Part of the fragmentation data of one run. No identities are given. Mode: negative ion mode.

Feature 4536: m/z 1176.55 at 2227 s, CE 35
1130.15 999

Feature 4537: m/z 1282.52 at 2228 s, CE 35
900.35 97
1062.25 999

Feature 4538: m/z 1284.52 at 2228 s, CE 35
900.37 71
901.36 31
1062.28 999
1063.27 396
1064.29 114

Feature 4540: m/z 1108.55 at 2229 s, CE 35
1062.32 999

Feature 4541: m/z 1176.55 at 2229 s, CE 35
1130.22 999

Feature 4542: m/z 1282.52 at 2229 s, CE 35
900.40 95
1062.29 999

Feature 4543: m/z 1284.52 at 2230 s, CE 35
900.27 82
1062.26 999
1063.33 332
1064.44 111

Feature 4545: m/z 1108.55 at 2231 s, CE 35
1062.23 999

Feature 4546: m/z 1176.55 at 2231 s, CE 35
1130.14 999

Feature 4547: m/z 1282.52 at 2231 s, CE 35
900.33 71
1062.28 999
1063.35 31

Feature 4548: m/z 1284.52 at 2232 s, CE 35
900.33 65
1062.26 999
1063.28 377
1064.31 88

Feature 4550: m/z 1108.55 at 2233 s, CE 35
1062.29 999

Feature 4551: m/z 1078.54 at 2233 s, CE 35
1030.33 34
1032.24 999

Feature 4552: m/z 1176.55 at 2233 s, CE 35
1130.17 999

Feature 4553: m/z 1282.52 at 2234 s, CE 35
900.35 80
1060.33 33
1062.34 999
1063.45 68

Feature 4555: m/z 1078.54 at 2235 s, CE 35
1032.24 999

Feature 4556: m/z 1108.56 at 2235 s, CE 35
1062.30 999

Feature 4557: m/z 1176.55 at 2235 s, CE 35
1128.22 38
1130.12 999

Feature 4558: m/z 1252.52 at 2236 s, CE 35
870.37 120
871.36 48
1032.27 999
1033.26 329

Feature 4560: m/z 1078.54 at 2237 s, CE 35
1032.23 999

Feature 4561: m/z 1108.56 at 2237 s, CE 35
1060.25 33
1061.84 185
1062.45 999

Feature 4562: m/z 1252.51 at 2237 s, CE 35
870.35 117
871.42 50
1032.25 999
1033.37 358

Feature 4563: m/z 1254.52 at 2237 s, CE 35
870.35 104
871.35 52
1032.31 999
1033.26 432
1034.28 107

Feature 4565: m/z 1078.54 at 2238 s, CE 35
1032.26 999

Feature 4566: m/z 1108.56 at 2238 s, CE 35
1032.22 30
1060.36 58
1062.25 999

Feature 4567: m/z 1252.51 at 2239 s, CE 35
870.32 118
871.35 51
1032.25 999
1033.29 442

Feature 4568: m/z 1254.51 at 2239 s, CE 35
870.34 94
871.34 44
900.25 39
1032.28 999
1033.30 477
1034.27 114

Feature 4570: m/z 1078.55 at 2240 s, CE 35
1032.24 999

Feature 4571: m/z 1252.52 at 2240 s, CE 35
870.39 139
871.44 55
900.33 66
1032.32 999
1033.27 370

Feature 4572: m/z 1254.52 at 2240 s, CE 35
870.32 90
871.36 56
900.21 55
1032.26 999
1033.32 454
1034.27 99

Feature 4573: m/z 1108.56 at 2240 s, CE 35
1032.23 122
1060.34 124
1062.19 999

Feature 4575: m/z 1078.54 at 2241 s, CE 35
1032.25 999

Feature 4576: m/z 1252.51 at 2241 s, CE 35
870.28 128
871.40 50
900.33 87
901.41 39
1032.25 999
1033.30 406

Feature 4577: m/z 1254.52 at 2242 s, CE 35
870.33 88
871.33 33
900.30 71
901.25 31
1032.28 999
1033.27 428
1034.31 104

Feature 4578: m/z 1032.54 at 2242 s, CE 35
576.25 120
577.44 45
672.12 163
673.15 67
738.28 169
739.37 101
870.36 999
871.36 582
900.33 635
901.34 432

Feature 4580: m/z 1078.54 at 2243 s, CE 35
1032.25 999

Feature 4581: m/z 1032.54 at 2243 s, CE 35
576.32 102
577.37 46
672.21 154
673.40 51
738.22 164
739.34 99
870.38 999
871.36 539
900.27 662
901.36 388

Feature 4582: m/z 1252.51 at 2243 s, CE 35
870.30 100
871.28 38
900.30 86
1032.25 999
1033.39 356

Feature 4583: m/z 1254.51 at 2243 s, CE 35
870.41 90
871.41 33
900.37 60
901.34 38
1032.31 999
1033.32 403
1034.28 116

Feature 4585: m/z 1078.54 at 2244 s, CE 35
1032.27 999

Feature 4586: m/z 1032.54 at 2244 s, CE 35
576.29 128
577.43 56
672.16 159
673.14 67
738.26 153
739.30 102
870.33 999
871.30 535
900.35 809
901.44 370

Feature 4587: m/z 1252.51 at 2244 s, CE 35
870.31 101
871.29 39
900.31 95
901.41 33
1032.28 999
1033.34 347

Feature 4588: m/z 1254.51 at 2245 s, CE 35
870.38 80
871.42 41
900.30 65
1032.29 999
1033.31 467
1034.30 99

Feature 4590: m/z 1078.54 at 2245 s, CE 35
1032.23 999

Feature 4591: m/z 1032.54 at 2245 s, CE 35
576.36 123
577.40 45
672.18 182
673.32 83
738.30 209
739.41 102
870.35 999
871.36 598
900.27 731
901.24 552

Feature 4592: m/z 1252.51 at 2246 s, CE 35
870.38 108
871.44 31
900.26 92
901.34 32
1032.29 999
1033.36 392

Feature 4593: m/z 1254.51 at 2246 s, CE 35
870.40 92
871.36 52
900.30 65
901.40 32
1032.24 999
1033.29 489
1034.30 85

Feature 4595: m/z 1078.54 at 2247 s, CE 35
1032.33 999

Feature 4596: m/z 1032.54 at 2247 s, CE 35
576.33 97
672.14 166
673.21 71
684.32 43
738.26 189
739.37 111
870.33 999
871.30 603
900.31 728
901.32 390

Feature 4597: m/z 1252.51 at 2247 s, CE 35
870.34 118
871.45 50
900.34 83
1032.33 999
1033.32 337

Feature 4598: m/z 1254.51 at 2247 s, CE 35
870.36 83
871.36 37
900.37 77
901.37 38
1032.31 999
1033.31 443
1034.35 105

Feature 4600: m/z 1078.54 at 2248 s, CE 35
1032.24 999

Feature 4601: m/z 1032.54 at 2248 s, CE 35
576.35 110
577.42 52
672.11 148
673.03 80
738.32 135
739.30 104
870.31 999
871.34 611
900.30 641
901.30 426

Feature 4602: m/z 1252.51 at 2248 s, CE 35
870.31 115
871.40 48
900.30 81
901.42 37
1032.23 999
1033.30 413

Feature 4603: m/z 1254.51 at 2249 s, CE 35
870.38 98
871.41 47
900.27 73
1032.28 999
1033.26 459
1034.33 93

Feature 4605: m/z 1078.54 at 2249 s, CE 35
1032.27 999

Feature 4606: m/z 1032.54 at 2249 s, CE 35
576.42 128
577.47 40
672.13 169
673.27 58
738.31 165
739.37 85
870.31 999
871.32 488
900.34 743
901.32 344

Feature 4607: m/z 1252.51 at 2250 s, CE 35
870.37 122
871.49 46
900.30 83
1032.36 999
1033.29 339

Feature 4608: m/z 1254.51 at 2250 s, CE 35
870.32 101
871.28 58
900.32 69
901.38 30
1032.26 999
1033.28 454
1034.26 117

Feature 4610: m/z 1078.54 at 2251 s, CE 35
1032.24 999

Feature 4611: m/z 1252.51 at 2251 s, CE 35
870.34 105
871.37 36
900.32 80
901.32 34
1032.28 999
1033.25 387

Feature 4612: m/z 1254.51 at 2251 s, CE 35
870.38 90
871.42 54
900.28 73
1032.31 999
1033.31 498
1034.30 112

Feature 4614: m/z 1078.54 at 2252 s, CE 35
1032.29 999

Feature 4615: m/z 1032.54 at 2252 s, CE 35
576.29 95
577.37 45
672.11 164
673.17 55
738.27 156
739.24 95
870.35 999
871.37 566
900.29 766
901.30 435

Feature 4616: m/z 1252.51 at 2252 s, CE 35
870.34 120
871.44 45
900.29 71
1032.29 999
1033.28 357

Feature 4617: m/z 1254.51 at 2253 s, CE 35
870.30 87
871.37 41
900.32 63
901.35 31
1032.26 999
1033.31 457
1034.32 98

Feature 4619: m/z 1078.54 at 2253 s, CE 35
1032.26 999

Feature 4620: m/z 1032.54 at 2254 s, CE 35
576.24 107
577.40 35
672.19 168
673.30 77
738.28 199
739.39 100
870.36 999
871.32 499
900.29 680
901.29 393

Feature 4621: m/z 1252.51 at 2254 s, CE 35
870.37 118
871.38 37
900.27 84
901.36 41
1032.25 999
1033.29 391

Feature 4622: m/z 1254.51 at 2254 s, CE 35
870.33 93
871.34 38
900.34 69
901.38 42
1032.29 999
1033.30 419
1034.30 96

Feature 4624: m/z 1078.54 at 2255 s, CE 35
1032.28 999

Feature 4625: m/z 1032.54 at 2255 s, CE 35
576.31 123
577.37 52
672.17 170
673.22 81
738.23 197
739.37 114
870.39 999
871.44 604
900.25 751
901.30 501

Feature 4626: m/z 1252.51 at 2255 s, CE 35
870.30 112
871.33 56
900.35 92
901.35 36
1032.25 999
1033.29 410

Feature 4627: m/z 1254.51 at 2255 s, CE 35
870.28 101
871.31 36
900.37 68
901.42 33
1032.28 999
1033.35 467
1034.34 122

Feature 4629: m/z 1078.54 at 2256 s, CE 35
1032.22 999

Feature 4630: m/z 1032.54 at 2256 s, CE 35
576.33 114
577.39 48
672.13 211
673.19 99
738.27 163
739.37 106
870.36 999
871.37 690
900.28 710
901.27 506

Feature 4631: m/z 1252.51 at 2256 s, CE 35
870.29 95
871.41 40
900.33 80
901.45 36
1032.32 999
1033.29 358

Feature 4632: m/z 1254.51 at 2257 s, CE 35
870.36 84
871.38 40
900.28 73
901.33 41
1032.25 999
1033.29 442
1034.35 89

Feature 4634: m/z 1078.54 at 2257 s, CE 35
1032.22 999

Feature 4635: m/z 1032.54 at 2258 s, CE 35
576.35 117
577.38 57
672.13 171
673.31 98
738.25 188
739.22 101
870.32 999
871.28 759
900.23 770
901.39 538

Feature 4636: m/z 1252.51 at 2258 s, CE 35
870.33 104
871.39 38
900.32 81
901.25 30
1032.26 999
1033.26 358

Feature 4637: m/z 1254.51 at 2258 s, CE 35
870.42 96
871.35 52
900.33 65
1032.27 999
1033.30 436
1034.27 105

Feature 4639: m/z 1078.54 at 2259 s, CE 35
1032.26 999

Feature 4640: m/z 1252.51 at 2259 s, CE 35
870.37 110
871.38 41
900.33 77
1032.30 999
1033.42 324

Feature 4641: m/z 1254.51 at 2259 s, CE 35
870.33 87
871.36 49
900.29 72
901.34 32
1032.26 999
1033.28 443
1034.32 107

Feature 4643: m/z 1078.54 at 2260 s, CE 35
1032.25 999

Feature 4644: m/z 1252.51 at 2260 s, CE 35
870.34 104
871.34 44
900.34 85
1032.28 999
1033.36 378

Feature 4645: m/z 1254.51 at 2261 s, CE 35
870.33 93
871.48 45
900.35 70
901.31 34
1032.32 999
1033.30 479
1034.29 98

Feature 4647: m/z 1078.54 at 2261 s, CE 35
1032.27 999

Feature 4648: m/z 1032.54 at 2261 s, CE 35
576.33 98
577.41 47
672.09 145
673.13 73
738.31 205
739.38 101
870.34 999
871.38 606
900.29 672
901.29 392

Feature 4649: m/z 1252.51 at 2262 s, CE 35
870.36 90
871.44 50
900.35 89
901.39 30
1032.31 999
1033.26 392

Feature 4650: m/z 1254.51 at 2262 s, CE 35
870.35 98
871.47 36
900.29 66
901.34 34
1032.34 999
1033.28 481
1034.28 116

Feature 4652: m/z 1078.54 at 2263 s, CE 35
1032.28 999

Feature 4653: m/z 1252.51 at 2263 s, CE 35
870.37 118
871.44 36
900.31 74
901.36 34
1032.32 999
1033.31 335

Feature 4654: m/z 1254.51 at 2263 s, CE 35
870.29 88
871.38 43
900.33 56
1032.31 999
1033.27 430
1034.28 102

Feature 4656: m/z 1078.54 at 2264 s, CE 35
1032.29 999

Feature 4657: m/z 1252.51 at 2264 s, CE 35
870.31 110
871.33 32
900.29 80
1032.29 999
1033.27 351

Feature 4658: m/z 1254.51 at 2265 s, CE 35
870.32 90
871.33 40
900.42 61
901.40 30
1032.30 999
1033.31 454
1034.36 111

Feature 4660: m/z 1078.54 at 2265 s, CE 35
1032.31 999

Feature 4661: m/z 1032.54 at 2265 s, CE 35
576.31 100
577.37 51
672.12 173
673.19 60
738.27 210
739.29 113
870.35 999
871.44 594
900.27 716
901.29 396
